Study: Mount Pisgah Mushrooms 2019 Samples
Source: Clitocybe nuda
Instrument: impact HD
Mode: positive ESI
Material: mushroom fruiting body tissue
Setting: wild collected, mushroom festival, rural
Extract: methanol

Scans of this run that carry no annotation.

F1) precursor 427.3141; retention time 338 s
83.053 46
86.065 47
95.055 48
105.040 44
107.056 56
119.058 46
121.074 43
131.059 52
132.076 65
133.076 55
135.091 45
143.061 47
145.076 98
147.092 63
157.077 56
159.093 59
161.073 42
163.089 42
173.074 82
183.096 57
187.091 48
191.086 53
199.128 42
215.125 54
235.131 41
239.126 46
243.121 46
253.142 47
267.158 47
395.287 50
407.287 45
409.302 39
413.297 97
425.207 64
425.299 47
427.314 100

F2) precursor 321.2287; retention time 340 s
81.038 5
83.053 5
93.039 5
95.055 11
107.056 4
109.036 16
121.076 5
123.054 64
133.074 4
135.054 14
137.070 7
145.077 4
179.122 100
180.125 11
193.137 6
265.164 50
266.171 12
321.230 57

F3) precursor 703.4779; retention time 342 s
137.034 2
249.133 9
317.198 2
333.194 2
335.210 3
351.205 2
353.220 2
391.238 3
409.250 3
585.415 8
586.418 3
701.462 48
703.478 100

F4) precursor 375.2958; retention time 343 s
69.035 6
83.053 5
95.055 6
121.074 4
142.052 4
157.078 33
159.093 5
169.079 5
179.063 4
181.079 6
183.095 6
193.081 8
194.088 5
195.097 23
196.102 7
197.111 11
207.098 10
208.105 13
209.113 29
210.120 9
211.128 16
221.114 14
222.122 9
223.130 28
224.135 6
234.124 17
235.131 47
236.137 15
249.148 66
250.155 64
251.162 36
252.167 8
263.164 5
291.196 4
305.211 4
375.295 100

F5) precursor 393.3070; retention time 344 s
69.035 12
83.054 8
95.055 7
149.108 7
157.078 53
169.079 9
175.090 12
181.079 9
182.087 7
183.096 14
193.082 10
194.088 7
195.097 33
196.102 9
197.112 17
207.098 18
208.106 18
209.114 37
210.120 11
211.130 19
221.114 15
222.121 12
223.130 34
224.135 8
234.123 22
235.131 54
236.136 15
249.148 100
250.155 85
251.163 61
252.166 12
267.160 10
291.198 8
305.215 7
375.296 85
376.298 25

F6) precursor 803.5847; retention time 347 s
105.041 5
109.073 5
146.957 4
149.108 4
151.088 5
155.082 5
184.052 46
220.152 5
229.126 4
277.202 17
278.202 4
318.134 6
331.212 4
337.263 15
351.245 8
352.241 4
392.174 12
449.297 51
450.301 17
491.369 100
492.374 32
493.374 5
545.419 17
546.421 7
595.472 9
613.482 57
614.380 9
614.485 22
615.488 5
621.484 5
632.389 8
654.413 52
655.418 20
736.499 5
754.506 6
801.502 5

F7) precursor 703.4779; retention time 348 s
277.203 1
335.209 8
336.211 1
353.222 2
391.238 6
392.242 1
409.250 2
593.367 1
700.450 5
701.462 33
703.477 100

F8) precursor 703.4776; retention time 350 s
184.053 1
277.202 1
295.213 1
335.209 7
336.212 2
351.207 1
353.221 1
391.238 6
392.241 1
407.236 1
409.250 1
563.357 1
575.353 1
593.368 1
602.477 2
687.484 1
700.453 4
701.463 20
703.478 100

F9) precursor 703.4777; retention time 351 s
184.053 1
277.202 1
335.209 8
336.213 2
351.205 1
353.259 1
391.238 5
392.243 1
409.250 1
563.355 1
575.358 1
577.372 1
591.388 1
593.365 1
687.486 1
700.449 3
701.462 17
703.478 100

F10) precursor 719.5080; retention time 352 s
184.052 1
319.214 1
335.246 1
336.252 1
367.236 10
368.240 2
375.242 1
423.266 6
424.270 2
530.386 1
531.393 1
547.355 1
575.500 1
716.481 2
717.465 5
719.509 100

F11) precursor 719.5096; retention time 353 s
229.126 1
319.214 1
335.246 1
367.236 9
368.240 2
375.242 1
423.265 7
424.267 1
530.385 1
531.392 1
575.505 1
716.482 1
717.464 4
719.509 100

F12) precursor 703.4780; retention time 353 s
184.052 1
229.125 1
277.202 1
335.209 6
336.213 1
351.205 1
351.241 1
353.258 1
377.307 1
391.238 5
392.243 1
409.250 1
563.353 2
577.369 1
589.372 1
603.385 1
700.451 2
701.461 14
703.477 100

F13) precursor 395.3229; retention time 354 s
69.036 45
83.053 34
95.055 17
109.072 19
155.062 24
157.077 100
159.093 30
169.079 25
171.094 21
183.095 31
185.112 24
195.096 37
196.103 15
197.112 38
199.128 28
207.097 16
208.105 18
209.114 44
210.119 18
211.129 63
213.144 22
221.115 17
223.130 40
225.145 22
234.124 16
235.131 47
236.138 17
237.147 20
249.147 75
250.155 64
251.163 76
252.167 18
253.179 27
375.295 63
376.300 19
377.311 19

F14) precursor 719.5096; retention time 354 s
367.237 4
368.239 1
375.241 1
423.265 3
424.267 1
530.391 1
531.394 1
716.480 1
717.481 2
719.509 100

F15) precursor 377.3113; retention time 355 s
69.035 9
83.054 8
93.038 12
95.054 12
107.057 11
109.072 9
121.073 6
149.108 12
155.063 6
157.078 100
158.081 16
159.094 36
169.079 7
183.098 11
185.112 6
193.084 10
195.096 22
196.102 6
197.114 15
199.128 7
207.099 12
208.106 13
209.114 31
211.128 15
221.115 8
223.130 17
234.123 20
235.131 35
236.137 12
237.145 7
249.148 52
250.155 48
251.164 33
252.168 10
375.295 59
377.311 54

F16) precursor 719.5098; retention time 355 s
184.053 1
335.248 1
336.250 1
367.237 5
368.240 1
375.243 1
423.266 4
424.270 1
531.393 1
547.362 1
575.501 1
716.478 1
717.490 4
719.510 100

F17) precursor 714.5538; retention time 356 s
95.054 10
109.072 18
121.074 12
135.091 15
147.092 11
149.108 14
155.083 19
163.126 13
227.110 33
229.126 87
230.130 15
243.195 23
261.206 62
262.210 12
277.202 25
317.235 11
335.247 83
336.252 21
337.261 12
351.245 14
367.238 34
423.266 23
437.337 12
489.354 67
490.356 25
515.369 14
529.386 100
530.389 38
545.381 14
575.503 12
599.505 11
611.466 21
612.474 10
613.480 14
629.477 24
630.482 10

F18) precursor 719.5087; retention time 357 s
317.198 2
367.237 6
368.240 1
373.227 1
423.265 5
716.482 1
717.493 28
719.509 100

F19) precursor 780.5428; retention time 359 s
184.052 100
185.056 4
277.202 5
313.264 4
392.177 4
467.368 34
468.373 11
521.417 7
589.482 20
590.486 8
630.413 18
631.414 7

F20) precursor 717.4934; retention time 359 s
227.110 1
229.127 1
261.205 1
277.202 1
317.197 2
335.248 1
367.236 4
368.239 1
373.227 1
423.265 3
424.269 1
489.354 1
545.344 1
547.385 1
557.378 2
558.384 1
563.353 1
575.503 1
576.506 1
599.503 1
619.382 1
687.487 1
714.469 1
715.474 2
717.494 100

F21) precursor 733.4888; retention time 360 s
132.039 1
184.052 2
277.201 1
303.218 1
335.208 1
365.220 6
366.222 1
367.238 1
381.218 1
383.232 1
388.253 1
391.237 1
421.249 3
451.312 5
452.316 1
563.352 1
637.482 1
683.450 1
701.461 1
702.462 1
715.480 2
716.479 1
717.491 2
718.506 1
730.465 2
731.473 16
733.489 100

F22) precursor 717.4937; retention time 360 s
229.126 1
277.202 1
317.197 4
318.200 1
367.237 6
368.240 1
373.227 3
423.266 5
424.269 1
467.370 1
545.343 2
546.347 1
557.379 2
558.384 1
563.354 3
564.357 1
575.502 1
577.296 1
599.504 1
617.402 1
619.381 1
687.481 1
714.482 1
715.476 2
717.494 100

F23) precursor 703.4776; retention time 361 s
333.194 5
335.209 5
391.238 5
701.462 100
703.477 92

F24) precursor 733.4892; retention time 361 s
184.052 2
303.217 2
339.279 3
365.221 4
379.275 2
421.250 3
451.313 44
452.317 13
453.319 2
469.324 2
715.476 2
717.493 3
730.470 2
731.473 17
733.489 100

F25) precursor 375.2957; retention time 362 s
69.035 5
81.037 3
83.053 3
95.055 3
109.072 3
155.062 4
157.077 18
159.094 2
169.079 3
181.079 4
182.088 3
183.096 8
193.081 3
194.089 3
195.097 9
196.102 3
197.113 9
207.097 5
208.105 5
209.113 11
210.119 4
211.128 6
221.115 4
223.130 10
224.136 3
225.146 13
226.150 2
234.123 7
235.131 24
236.136 5
237.145 3
247.131 3
249.148 55
250.155 48
251.160 11
375.296 100

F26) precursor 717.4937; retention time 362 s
184.054 1
229.125 1
277.202 1
317.198 4
318.201 1
351.244 1
367.237 3
368.241 1
373.227 2
423.265 4
424.268 1
467.371 1
545.345 2
563.353 1
575.502 1
599.501 1
701.464 1
715.477 3
717.494 100

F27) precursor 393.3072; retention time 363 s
69.035 8
81.037 5
95.055 5
100.082 5
107.057 4
109.073 5
155.061 4
157.078 17
169.078 5
172.090 18
173.097 4
174.105 4
181.080 4
183.096 7
195.096 9
197.112 9
208.103 6
209.113 11
210.121 4
211.128 8
221.114 6
223.130 14
225.146 11
234.123 6
235.131 19
236.136 5
237.146 4
249.147 56
250.155 46
251.162 17
252.166 5
294.229 4
375.296 100
376.301 28
377.307 9

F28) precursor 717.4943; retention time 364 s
95.055 1
184.053 1
227.110 1
229.127 1
277.204 1
278.206 1
317.198 4
318.202 1
365.225 1
367.237 3
368.239 1
373.226 2
423.265 3
424.269 1
467.365 1
535.288 1
545.342 1
547.389 1
575.501 2
576.505 1
577.300 1
599.505 1
617.406 1
687.482 1
701.456 1
714.499 1
715.476 4
717.494 100

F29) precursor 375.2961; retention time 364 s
69.035 3
83.054 3
155.061 3
157.077 17
159.093 3
179.065 2
181.078 5
183.096 7
185.112 3
193.081 3
194.089 2
195.097 12
196.103 3
197.112 10
207.100 5
208.105 5
209.113 13
210.120 5
211.129 8
219.097 4
221.116 5
222.121 4
223.129 14
225.145 8
234.122 11
235.131 22
236.136 7
237.144 3
249.148 49
250.155 43
251.161 18
252.164 3
277.182 2
291.201 3
305.214 2
375.296 100

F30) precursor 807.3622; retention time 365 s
135.017 7
146.958 17
149.108 5
184.052 100
185.056 7
227.112 5
247.079 17
277.202 8
335.249 7
351.243 7
359.137 20
360.143 4
360.281 5
369.291 5
375.296 4
393.305 5
463.278 8
467.310 19
467.367 5
468.322 4
471.196 10
472.201 5
493.386 11
583.248 6
613.481 4
615.501 9
621.485 11
623.485 4
656.428 11
657.432 6
745.481 8
803.571 5
804.559 20
805.499 12
805.567 20
807.362 11
